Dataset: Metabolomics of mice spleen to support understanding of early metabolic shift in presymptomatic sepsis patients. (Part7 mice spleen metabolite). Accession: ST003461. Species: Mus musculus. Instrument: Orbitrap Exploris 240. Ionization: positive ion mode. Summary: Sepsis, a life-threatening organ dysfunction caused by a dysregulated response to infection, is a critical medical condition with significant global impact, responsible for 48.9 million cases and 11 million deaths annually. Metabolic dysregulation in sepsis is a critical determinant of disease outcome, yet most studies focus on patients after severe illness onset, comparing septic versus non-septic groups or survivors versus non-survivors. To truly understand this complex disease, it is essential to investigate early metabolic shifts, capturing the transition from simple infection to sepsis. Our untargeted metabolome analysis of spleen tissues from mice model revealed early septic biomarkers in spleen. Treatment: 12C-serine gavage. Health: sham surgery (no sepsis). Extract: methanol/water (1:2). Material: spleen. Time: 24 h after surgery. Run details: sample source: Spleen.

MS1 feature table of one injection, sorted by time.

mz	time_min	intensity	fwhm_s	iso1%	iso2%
793.196	7.77	7.8e5	4	-	-
227.212	7.77	7.3e5	3	-	-
792.888	7.77	7.0e5	3	-	-
792.966	7.77	6.7e5	4	-	-
838.538	7.77	6.4e5	4	-	-
822.054	7.77	6.0e5	3	-	-
95.085	7.77	5.8e5	5	-	-
235.133	7.77	3.8e5	6	-	-
821.670	7.78	2.1e6	4	-	-
762.979	7.78	2.0e6	4	-	-
821.901	7.78	1.5e6	3	-	-
889.808	7.78	1.3e6	4	-	-
821.747	7.78	1.3e6	4	46	-
762.767	7.78	1.2e6	5	75	-
821.361	7.78	1.2e6	3	-	-
109.101	7.78	1.1e6	4	-	-
712.116	7.78	9.5e5	3	-	-
821.825	7.78	8.7e5	7	-	-
793.041	7.78	8.1e5	4	-	-
736.398	7.78	6.7e5	5	-	-
774.111	7.78	6.3e5	7	-	-
712.181	7.78	5.8e5	4	-	-
774.033	7.78	5.1e5	3	-	-
858.879	7.78	4.7e5	7	-	-
736.254	7.78	4.4e5	5	-	-
794.504	7.78	4.2e5	3	-	-
773.957	7.78	3.6e5	5	-	-
838.452	7.78	3.0e5	3	-	-
821.593	7.79	2.3e6	4	-	-
762.908	7.79	1.6e6	5	-	-
821.440	7.79	1.5e6	5	-	-
890.058	7.79	1.2e6	4	-	-
763.194	7.79	9.2e5	5	-	-
890.142	7.79	8.1e5	3	-	-
970.608	7.79	7.0e5	3	-	-
821.286	7.79	5.1e5	3	-	-
255.158	7.79	4.3e5	8	-	-
823.439	7.79	3.9e5	7	-	-
841.774	7.79	3.9e5	3	-	-
763.051	7.80	1.6e6	5	-	-
763.122	7.80	1.4e6	4	-	-
889.974	7.80	1.2e6	4	-	-
660.702	7.80	6.0e5	3	-	-
241.178	7.80	5.1e5	3	-	-
195.138	7.80	4.5e5	6	-	-
750.759	7.80	3.4e5	5	-	-
764.546	7.80	3.3e5	4	-	-
859.762	7.80	3.3e5	5	-	-
346.222	7.81	8.1e5	3	-	-
660.535	7.81	7.2e5	3	101	-
712.050	7.81	5.8e5	4	91	-
798.351	7.81	4.9e5	3	-	-
798.423	7.81	4.1e5	3	-	-
191.164	7.82	6.6e5	3	-	-
263.056	7.83	2.7e6	3	-	-
224.062	7.83	2.0e6	3	-	-
448.218	7.83	2.0e6	3	-	-
225.061	7.83	1.6e6	3	-	-
215.164	7.83	4.3e5	5	-	-
183.138	7.83	3.2e5	5	-	-
170.154	7.84	7.0e5	3	-	-
240.196	7.84	5.3e5	3	-	-
265.104	7.85	9.6e5	3	-	-
237.157	7.85	6.8e5	3	-	-
81.070	7.85	5.6e5	4	-	-
308.171	7.85	5.4e5	4	-	-
237.147	7.85	3.9e5	5	-	-
102.091	7.86	3.5e5	3	-	-
137.132	7.86	3.4e5	4	-	-
174.992	7.89	1.6e6	3	-	-
534.255	7.89	1.1e6	3	-	-
348.990	7.89	7.2e5	3	-	-
350.987	7.89	7.0e5	3	-	-
254.994	7.89	5.9e5	3	-	-
176.989	7.89	4.8e5	3	-	-
98.984	7.90	5.2e5	3	-	-
831.339	7.91	1.1e6	5	-	-
923.708	7.91	4.6e5	5	-	-
244.206	7.91	4.3e5	3	-	-
923.153	7.91	4.2e5	6	147	-
755.582	7.91	3.6e5	3	-	-
376.260	7.92	1.2e6	3	-	-
831.137	7.92	1.0e6	5	-	-
831.039	7.92	7.8e5	5	62	-
923.376	7.92	6.9e5	4	-	-
755.763	7.92	6.0e5	4	-	-
755.672	7.92	5.3e5	3	-	-
923.265	7.92	5.2e5	5	113	-
756.038	7.92	4.3e5	5	-	-
308.185	7.92	3.6e5	3	-	-
755.855	7.92	3.5e5	5	-	-
831.239	7.93	9.0e5	4	-	-
830.938	7.93	8.0e5	3	91	-
266.139	7.93	4.4e5	3	-	-
831.638	7.93	4.2e5	3	-	-
197.154	7.93	3.2e5	20	-	-
755.944	7.93	3.2e5	5	-	-
202.180	7.94	7.4e5	3	-	-
242.211	7.94	4.6e5	3	-	-
620.291	7.95	9.0e5	3	-	-
225.149	7.97	1.5e6	3	-	-
396.275	7.97	3.5e5	3	-	-
81.070	7.98	1.2e6	3	-	-
139.148	7.98	1.2e6	3	-	-
309.204	7.98	6.2e5	4	-	-
97.101	7.98	5.2e5	3	-	-
177.127	7.98	4.9e5	5	-	-
277.179	7.98	3.4e5	4	-	-
187.148	7.98	3.2e5	3	-	-
135.080	7.98	3.2e5	3	-	-
632.172	7.99	4.2e5	5	-	-
427.317	7.99	2.9e5	4	-	-
171.138	8.01	5.7e5	15	-	-
360.324	8.02	2.7e6	22	25	-
209.154	8.02	1.4e6	3	-	-
225.196	8.02	1.2e6	3	-	-
228.269	8.02	7.8e5	3	-	-
376.298	8.02	5.7e5	18	31	-
304.894	8.02	4.2e5	80	-	-
213.148	8.02	3.4e5	7	-	-
295.190	8.03	6.3e5	3	-	-
318.281	8.03	4.8e5	3	-	-
490.265	8.03	4.1e5	3	-	-
285.206	8.03	3.0e5	5	-	-
198.185	8.04	8.1e5	3	-	-
355.246	8.04	3.7e5	3	-	-
446.238	8.04	3.3e5	3	-	-
288.290	8.07	9.0e5	7	21	-
227.201	8.07	7.4e5	4	-	-
384.275	8.07	3.2e5	5	-	-
223.169	8.07	2.9e5	16	-	-
302.269	8.08	1.4e6	3	-	-
648.149	8.08	1.3e6	3	55	-
437.194	8.08	5.9e5	3	-	-
184.170	8.08	4.2e5	3	-	-
119.086	8.08	4.1e5	3	-	-
319.175	8.08	4.1e5	3	-	-
115.112	8.08	3.4e5	4	-	-
68.576	8.09	2.2e6	3	-	-
249.206	8.09	1.8e6	5	15	-
648.202	8.09	1.2e6	3	-	-
219.138	8.09	1.2e6	3	-	-
617.154	8.09	6.7e5	3	-	-
716.100	8.09	5.5e5	3	-	-
173.153	8.09	4.9e5	3	-	-
271.188	8.09	4.3e5	4	-	-
627.168	8.09	4.2e5	3	-	-
700.137	8.09	3.2e5	3	-	-
620.364	8.10	4.3e5	3	-	-
254.211	8.10	4.2e5	3	-	-
217.122	8.12	1.1e6	3	-	-
230.248	8.12	8.7e5	3	-	-
381.298	8.12	5.8e5	31	-	-
214.253	8.12	5.1e5	4	-	-
283.188	8.12	3.5e5	3	-	-
331.217	8.13	3.0e5	3	-	-
171.102	8.14	2.0e6	3	-	-
129.055	8.14	7.7e5	3	-	-
189.112	8.14	7.5e5	3	-	-
253.180	8.14	5.4e5	6	-	-
143.070	8.14	4.5e5	3	-	-
706.328	8.14	4.0e5	3	-	-
430.346	8.14	3.1e5	3	-	-
111.044	8.14	3.0e5	3	-	-
227.164	8.15	2.2e6	4	14	-
209.154	8.15	1.5e6	4	15	-
249.146	8.15	8.4e5	3	-	-
177.127	8.15	3.7e5	6	-	-
135.117	8.15	3.5e5	3	-	-
153.127	8.15	3.1e5	4	-	-
253.141	8.15	2.9e5	4	-	-
256.227	8.16	2.9e6	3	16	-
191.143	8.16	2.9e6	3	13	-
221.117	8.16	1.4e6	3	-	-
278.209	8.16	1.2e6	3	16	-
277.180	8.16	9.9e5	3	-	-
310.235	8.16	8.1e5	3	18	-
294.206	8.16	3.9e5	3	-	-
172.170	8.17	2.2e6	3	10	-
290.269	8.17	1.1e6	3	-	-
135.080	8.17	5.0e5	3	-	-
201.127	8.17	2.9e5	3	-	-
387.193	8.18	3.1e5	3	-	-
86.096	8.21	6.8e5	53	-	-
347.125	8.22	1.3e6	5	24	-
311.128	8.22	5.5e5	3	-	-
223.075	8.22	3.3e5	4	-	-
230.248	8.24	5.5e5	3	-	-
177.055	8.25	8.6e5	3	-	-
163.039	8.25	5.1e5	4	-	-
251.128	8.25	4.8e5	3	-	-
129.127	8.25	3.2e5	3	-	-
239.162	8.26	9.9e5	4	13	-
645.902	8.26	6.5e5	3	-	-
667.916	8.26	4.4e5	4	-	-
69.070	8.27	1.3e6	51	-	-
111.117	8.27	8.8e5	5	-	-
601.876	8.27	8.3e5	3	-	-
304.300	8.27	7.6e5	3	23	-
229.143	8.27	5.6e5	3	-	-
